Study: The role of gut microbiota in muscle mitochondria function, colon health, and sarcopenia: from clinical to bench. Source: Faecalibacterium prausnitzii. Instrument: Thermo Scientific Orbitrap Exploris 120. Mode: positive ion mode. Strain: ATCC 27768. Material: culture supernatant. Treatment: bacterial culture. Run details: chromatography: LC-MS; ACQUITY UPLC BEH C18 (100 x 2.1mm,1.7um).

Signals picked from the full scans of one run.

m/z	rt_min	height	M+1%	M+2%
204.1	0.36	9.3e5	-	-
300.1	0.36	6.4e5	-	-
763.6	0.36	3.7e5	-	-
430.2	0.36	2.7e5	-	-
452.2	0.36	2.0e5	-	-
356.2	0.42	2.6e5	-	-
692.5	0.42	2.4e5	-	-
223.2	0.43	2.9e6	-	-
114.1	0.43	2.1e6	-	-
104.1	0.43	1.8e6	-	-
342.2	0.43	1.4e6	-	-
210.1	0.43	1.3e6	-	-
316.2	0.43	8.0e5	-	-
281.2	0.43	6.0e5	-	-
229.1	0.44	2.6e6	-	-
305.2	0.44	2.0e6	-	-
95.1	0.44	1.7e6	-	-
217.1	0.44	1.6e6	-	-
152.1	0.44	1.6e6	-	-
188.1	0.44	1.4e6	-	-
256.1	0.44	1.4e6	-	-
166.1	0.44	1.2e6	-	-
203.1	0.44	1.1e6	-	-
179.1	0.44	9.8e5	-	-
136.1	0.44	9.8e5	-	-
172.1	0.44	9.6e5	-	-
137.1	0.44	7.6e5	-	-
135.1	0.44	7.5e5	-	-
189.1	0.44	6.9e5	-	-
231.1	0.44	6.8e5	-	-
142.1	0.44	6.2e5	-	-
325.2	0.44	6.0e5	-	-
232.1	0.44	5.1e5	-	-
330.3	0.44	3.8e5	-	-
299.2	0.44	3.2e5	-	-
187.1	0.44	2.7e5	-	-
133.1	0.44	2.4e5	-	-
240.1	0.46	2.4e6	-	-
235.1	0.46	1.8e6	-	-
157.1	0.46	1.7e6	-	-
215.1	0.46	1.6e6	-	-
251.2	0.46	1.4e6	-	-
130.1	0.46	1.3e6	-	-
387.1	0.46	1.1e6	-	-
138.1	0.46	9.8e5	-	-
84.1	0.46	9.5e5	-	-
90.1	0.46	8.0e5	-	-
190.1	0.46	7.9e5	-	-
313.2	0.46	7.7e5	29	-
317.2	0.46	4.9e5	-	-
571.4	0.46	4.9e5	-	-
334.2	0.46	4.9e5	-	-
358.2	0.46	4.7e5	-	-
134.1	0.46	2.3e5	-	-
311.1	0.47	3.3e6	-	-
163.1	0.47	3.2e6	-	-
192.1	0.47	2.7e6	-	-
209.1	0.47	2.5e6	-	-
318.1	0.47	2.2e6	18	-
226.1	0.47	2.2e6	-	-
277.2	0.47	1.8e6	-	-
196.1	0.47	1.4e6	-	-
247.1	0.47	9.9e5	-	-
269.2	0.47	9.6e5	-	-
243.1	0.47	8.1e5	-	-
207.1	0.47	6.7e5	-	-
659.5	0.47	6.7e5	-	-
248.1	0.47	6.4e5	-	-
615.5	0.47	5.8e5	-	-
308.2	0.47	3.6e5	-	-
341.2	0.47	1.9e5	-	-
343.1	0.48	1.9e6	-	-
394.2	0.48	1.4e6	18	-
193.1	0.48	1.3e6	-	-
822.6	0.48	1.2e6	-	-
242.2	0.48	1.2e6	-	-
120.1	0.48	1.1e6	-	-
366.2	0.48	9.2e5	-	-
230.1	0.48	7.6e5	-	-
121.1	0.48	6.2e5	-	-
112.1	0.48	6.0e5	-	-
122.1	0.48	4.8e5	-	-
216.1	0.48	4.4e5	-	-
115.0	0.49	3.3e6	-	-
258.1	0.50	3.4e6	-	-
195.1	0.50	3.3e6	-	-
521.2	0.50	2.4e6	32	-
228.2	0.50	2.4e6	-	-
279.1	0.50	2.0e6	-	-
327.2	0.50	7.3e5	-	-
372.1	0.50	5.4e5	-	-
295.1	0.50	4.6e5	-	-
377.2	0.50	3.7e5	-	-
326.1	0.50	2.7e5	-	-
329.2	0.50	2.2e5	-	-
214.1	0.51	2.5e6	-	-
296.2	0.51	2.0e6	15	-
244.2	0.51	1.1e6	-	-
272.1	0.51	6.8e5	-	-
336.2	0.51	5.8e5	-	-
266.1	0.51	5.2e5	-	-
186.1	0.52	1.4e6	-	-
338.1	0.52	4.2e5	-	-
328.1	0.52	3.8e5	-	-
239.1	0.53	3.3e6	-	-
174.1	0.53	3.3e6	-	-
167.1	0.53	9.5e5	-	-
107.1	0.53	7.8e5	-	-
224.1	0.53	6.1e5	-	-
218.2	0.53	2.6e5	-	-
161.1	0.54	8.4e5	-	-
236.1	0.54	4.9e5	-	-
439.3	0.54	4.6e5	-	-
238.1	0.54	4.3e5	-	-
511.3	0.56	3.1e6	31	5
288.1	0.56	2.8e6	15	-
300.2	0.56	2.3e6	-	-
155.1	0.56	2.3e6	-	-
283.2	0.56	2.1e6	-	-
294.1	0.56	1.7e6	-	-
290.3	0.56	1.3e6	-	-
331.1	0.56	9.6e5	-	-
260.1	0.56	7.8e5	-	-
304.1	0.56	5.2e5	-	-
551.2	0.56	4.5e5	27	-
318.1	0.56	4.0e5	-	-
328.2	0.56	3.5e5	-	-
84.1	0.56	2.3e5	-	-
529.3	0.56	2.1e5	-	-
487.3	0.56	1.9e5	-	-
324.1	0.56	1.9e5	-	-
321.2	0.57	2.5e6	16	-
316.1	0.57	1.2e6	-	-
165.1	0.58	1.8e6	-	-
271.2	0.58	3.1e5	-	-
98.1	0.58	1.9e5	-	-
344.2	0.59	3.0e6	-	-
200.1	0.59	2.0e6	-	-
327.2	0.59	5.8e5	-	-
112.0	0.59	4.8e5	-	-
380.2	0.59	2.8e5	-	-
188.1	0.60	1.9e6	-	-
424.2	0.60	5.3e5	19	-
428.2	0.60	4.3e5	-	-
97.1	0.60	3.1e5	-	-
388.3	0.61	3.0e6	17	-
176.1	0.61	2.2e6	-	-
249.1	0.61	2.1e6	-	-
159.1	0.61	9.0e5	-	-
281.1	0.61	8.7e5	-	-
241.1	0.61	6.5e5	-	-
387.2	0.61	5.7e5	-	-
472.3	0.61	5.3e5	-	-
208.1	0.61	4.6e5	-	-
399.2	0.61	3.4e5	-	-
416.2	0.61	2.0e5	-	-
233.1	0.62	3.3e6	-	-
432.3	0.62	2.9e6	17	-
178.1	0.62	2.3e6	-	-
301.2	0.62	1.9e6	-	-
394.2	0.62	1.9e6	25	-
353.2	0.62	1.8e6	-	-
177.1	0.62	1.7e6	-	-
367.1	0.62	1.6e6	20	10
270.2	0.62	1.4e6	-	-
194.1	0.62	1.3e6	-	-
335.2	0.62	1.1e6	-	-
216.1	0.62	1.1e6	-	-
315.2	0.62	9.2e5	-	-
339.1	0.62	9.1e5	-	-
303.1	0.62	9.0e5	-	-
231.1	0.62	7.5e5	-	-
330.2	0.62	5.8e5	-	-
375.2	0.62	5.2e5	-	-
516.3	0.62	5.2e5	-	-
319.2	0.62	4.9e5	-	-
248.1	0.62	4.5e5	-	-
160.1	0.62	4.1e5	-	-
222.1	0.62	3.7e5	-	-
337.1	0.62	3.1e5	-	-
324.2	0.62	2.8e5	-	-
70.1	0.62	2.4e5	-	-
404.2	0.62	2.2e5	-	-
116.1	0.63	3.2e6	-	-
360.2	0.63	2.2e6	22	-
274.1	0.63	1.0e6	-	-
147.1	0.63	9.1e5	-	-
257.2	0.63	7.1e5	-	-
352.2	0.63	3.9e5	-	-
341.2	0.63	3.6e5	-	-
325.2	0.63	3.1e5	-	-
305.2	0.64	2.6e6	21	-
307.2	0.64	2.4e6	21	-
476.3	0.64	1.9e6	48	-
190.1	0.64	1.9e6	-	-
198.1	0.64	1.4e6	-	-
455.3	0.64	1.3e6	-	-
99.1	0.64	1.2e6	-	-
364.2	0.64	8.4e5	-	-
313.2	0.64	6.7e5	-	-
